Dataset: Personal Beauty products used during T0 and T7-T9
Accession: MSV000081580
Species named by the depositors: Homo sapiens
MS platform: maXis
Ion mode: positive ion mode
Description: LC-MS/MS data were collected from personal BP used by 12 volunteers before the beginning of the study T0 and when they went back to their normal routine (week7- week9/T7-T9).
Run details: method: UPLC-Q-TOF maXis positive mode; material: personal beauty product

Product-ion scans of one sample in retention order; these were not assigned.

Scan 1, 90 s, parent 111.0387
87.005: 41
88.023: 100
96.006: 88
97.023: 39
99.013: 56
101.028: 31
109.040: 41

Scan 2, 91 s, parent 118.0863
100.022: 28
118.087: 100

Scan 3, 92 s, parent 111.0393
79.017: 27
82.019: 19
88.022: 100
96.009: 10
98.979: 19
99.012: 32
106.030: 14
111.038: 32

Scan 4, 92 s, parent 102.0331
79.114: 11
88.023: 98
96.128: 29
97.030: 100

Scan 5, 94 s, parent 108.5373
86.010: 20
87.004: 26
96.009: 27
98.512: 100
98.599: 18
98.732: 5
99.506: 6

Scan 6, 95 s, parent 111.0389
79.019: 100
87.005: 67
88.028: 10
96.008: 66
97.026: 42
99.014: 87
99.903: 26
100.028: 76
106.033: 100
108.015: 58
111.040: 77

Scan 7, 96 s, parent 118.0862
116.966: 17
118.088: 100
118.120: 12
118.180: 7

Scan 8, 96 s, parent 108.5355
77.999: 28
86.117: 12
94.119: 40
98.513: 100
106.524: 9

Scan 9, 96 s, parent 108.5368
87.003: 44
96.015: 17
97.515: 13
98.512: 100
98.753: 7
102.537: 11

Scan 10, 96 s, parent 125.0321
90.022: 80
99.994: 62
105.959: 100
113.027: 92
125.032: 37

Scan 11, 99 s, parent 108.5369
98.511: 100

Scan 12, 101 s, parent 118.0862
117.992: 41
118.085: 100

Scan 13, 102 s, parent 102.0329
79.017: 43
84.960: 35
85.028: 14
88.022: 100
97.028: 74
97.042: 39

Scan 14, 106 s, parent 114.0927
105.034: 38
114.090: 100

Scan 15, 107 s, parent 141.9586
79.054: 59
82.025: 100
91.022: 51
97.900: 32

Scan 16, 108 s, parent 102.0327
79.017: 33
88.028: 51
97.030: 100
100.031: 53

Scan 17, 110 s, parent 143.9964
77.112: 68
83.069: 43
91.028: 54
116.971: 58
125.061: 71
125.984: 76
126.026: 100
127.001: 78

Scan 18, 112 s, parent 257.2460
97.064: 71
153.121: 79
175.112: 87
178.059: 57
189.129: 61
194.942: 64
257.250: 100

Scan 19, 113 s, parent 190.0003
111.968: 44
125.986: 40
144.003: 100
147.972: 45
157.003: 15
162.008: 44
167.977: 84
168.023: 35
168.986: 52
171.989: 29
173.112: 42

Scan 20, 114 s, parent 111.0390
74.972: 34
87.006: 58
88.002: 53
88.021: 92
98.014: 34
99.010: 100

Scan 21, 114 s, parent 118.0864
116.964: 27
117.059: 29
118.086: 100
118.106: 23
118.145: 5

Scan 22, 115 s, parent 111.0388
79.019: 97
87.005: 64
88.023: 38
91.041: 17
96.010: 51
97.026: 84
98.852: 13
99.012: 100

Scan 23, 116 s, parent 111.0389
87.005: 100
91.868: 36
96.007: 50
99.012: 49
111.036: 43

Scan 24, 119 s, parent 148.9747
87.025: 100
105.039: 60
105.054: 44
114.043: 76
128.051: 90
132.032: 71
133.083: 83

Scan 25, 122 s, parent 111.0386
79.017: 40
88.117: 14
96.006: 64
99.012: 100

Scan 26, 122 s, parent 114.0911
113.022: 57
114.093: 100

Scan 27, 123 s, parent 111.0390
87.004: 80
88.023: 55
97.026: 34
97.931: 27
99.013: 100

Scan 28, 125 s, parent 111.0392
79.015: 66
87.003: 44
88.018: 36
89.010: 37
95.029: 41
96.015: 55
99.014: 100
99.920: 39
108.015: 34

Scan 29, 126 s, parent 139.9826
82.021: 33
98.953: 47
100.038: 45
113.963: 34
116.970: 38
120.982: 12
121.032: 41
126.963: 28
139.983: 100

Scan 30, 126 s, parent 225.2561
113.963: 46
121.065: 64
141.962: 38
141.998: 60
149.130: 34
153.124: 46
159.949: 49
159.969: 100
167.141: 35
184.948: 54
209.148: 40
